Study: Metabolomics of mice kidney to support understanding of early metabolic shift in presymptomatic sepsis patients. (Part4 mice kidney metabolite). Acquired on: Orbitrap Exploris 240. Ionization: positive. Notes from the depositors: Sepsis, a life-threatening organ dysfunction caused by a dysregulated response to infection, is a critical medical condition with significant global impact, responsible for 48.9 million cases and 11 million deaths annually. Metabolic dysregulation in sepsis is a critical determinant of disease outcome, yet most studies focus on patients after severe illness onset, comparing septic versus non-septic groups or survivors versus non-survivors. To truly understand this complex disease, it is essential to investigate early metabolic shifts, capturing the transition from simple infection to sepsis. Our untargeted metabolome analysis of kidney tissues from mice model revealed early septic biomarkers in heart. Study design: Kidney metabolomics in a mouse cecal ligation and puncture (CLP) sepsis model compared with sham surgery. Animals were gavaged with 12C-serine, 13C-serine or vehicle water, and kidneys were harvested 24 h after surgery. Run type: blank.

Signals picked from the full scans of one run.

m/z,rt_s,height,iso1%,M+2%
210.185,475,2.8e5,-,-
179.143,475,1.7e5,-,-
174.185,476,4.8e5,-,-
184.169,476,2.2e5,-,-
181.159,476,1.5e5,-,-
242.211,476,5.0e5,-,-
283.190,477,1.7e5,-,-
271.227,477,1.0e5,-,-
366.285,477,1.0e5,-,-
299.162,478,4.6e5,-,-
396.275,478,3.6e5,-,-
311.185,478,2.6e5,-,-
163.075,478,1.8e5,-,-
186.149,478,1.7e5,-,-
310.310,478,1.1e5,-,-
223.169,478,2.8e5,-,-
255.136,478,2.8e5,-,-
382.299,478,2.0e5,-,-
115.075,478,1.1e5,-,-
309.204,479,5.1e5,-,-
427.317,479,3.9e5,-,-
187.148,479,3.4e5,-,-
205.159,479,2.8e5,-,-
240.196,479,2.1e5,-,-
153.091,479,1.9e5,-,-
115.038,479,1.2e5,-,-
255.195,479,1.1e5,-,-
100.112,479,1.0e5,-,-
278.888,480,1.4e5,-,-
300.202,480,1.1e5,-,-
285.206,480,2.7e5,-,-
139.112,480,1.3e5,-,-
490.265,481,4.2e5,-,-
216.196,481,3.8e5,-,-
181.122,481,3.2e5,-,-
307.188,481,2.6e5,-,-
241.143,481,2.5e5,-,-
297.242,481,2.5e5,-,-
213.185,481,2.4e5,-,-
87.077,481,2.3e5,-,-
685.436,481,1.6e5,-,-
318.281,482,4.9e5,-,-
446.238,482,3.2e5,-,-
299.062,482,2.0e5,-,-
287.233,482,1.8e5,-,-
539.229,482,1.7e5,-,-
553.408,482,1.1e5,-,-
281.211,482,1.0e5,-,-
125.096,482,9.6e4,-,-
198.185,482,2.8e5,-,-
369.384,483,3.1e5,-,-
683.294,483,2.2e5,-,-
114.066,483,1.0e5,-,-
319.175,484,4.3e5,-,-
384.275,484,3.4e5,-,-
244.264,484,3.0e5,-,-
210.185,484,2.6e5,-,-
217.107,484,2.1e5,-,-
115.112,484,1.9e5,-,-
341.157,484,1.3e5,-,-
301.141,484,1.2e5,-,-
378.813,484,1.2e5,-,-
355.070,484,1.2e5,-,-
184.170,484,3.6e5,-,-
251.173,484,2.4e5,-,-
183.174,484,1.5e5,-,-
325.200,484,1.1e5,-,-
381.298,485,4.7e5,-,-
173.154,485,3.7e5,-,-
271.188,485,3.3e5,-,-
117.091,485,1.4e5,-,-
215.164,485,1.4e5,-,-
341.305,485,1.3e5,-,-
263.889,485,1.1e5,-,-
127.112,485,1.1e5,-,-
190.077,485,9.5e4,-,-
362.330,485,9.1e4,-,-
228.232,485,7.9e4,-,-
254.211,486,4.5e5,-,-
620.363,486,3.3e5,-,-
272.222,486,3.2e5,-,-
115.039,486,1.4e5,-,-
313.957,486,1.1e5,-,-
146.974,486,8.7e4,-,-
214.253,486,4.9e5,-,-
283.188,487,3.0e5,-,-
253.180,488,4.4e5,-,-
143.070,488,4.3e5,-,-
331.217,488,3.4e5,-,-
377.301,488,2.9e5,-,-
267.925,488,1.9e5,-,-
115.075,488,1.6e5,-,-
175.148,488,1.3e5,-,-
185.154,488,1.2e5,-,-
135.117,488,3.4e5,-,-
177.127,488,3.4e5,-,-
200.237,488,2.7e5,-,-
153.127,488,2.6e5,-,-
219.174,488,2.5e5,-,-
149.132,488,2.2e5,-,-
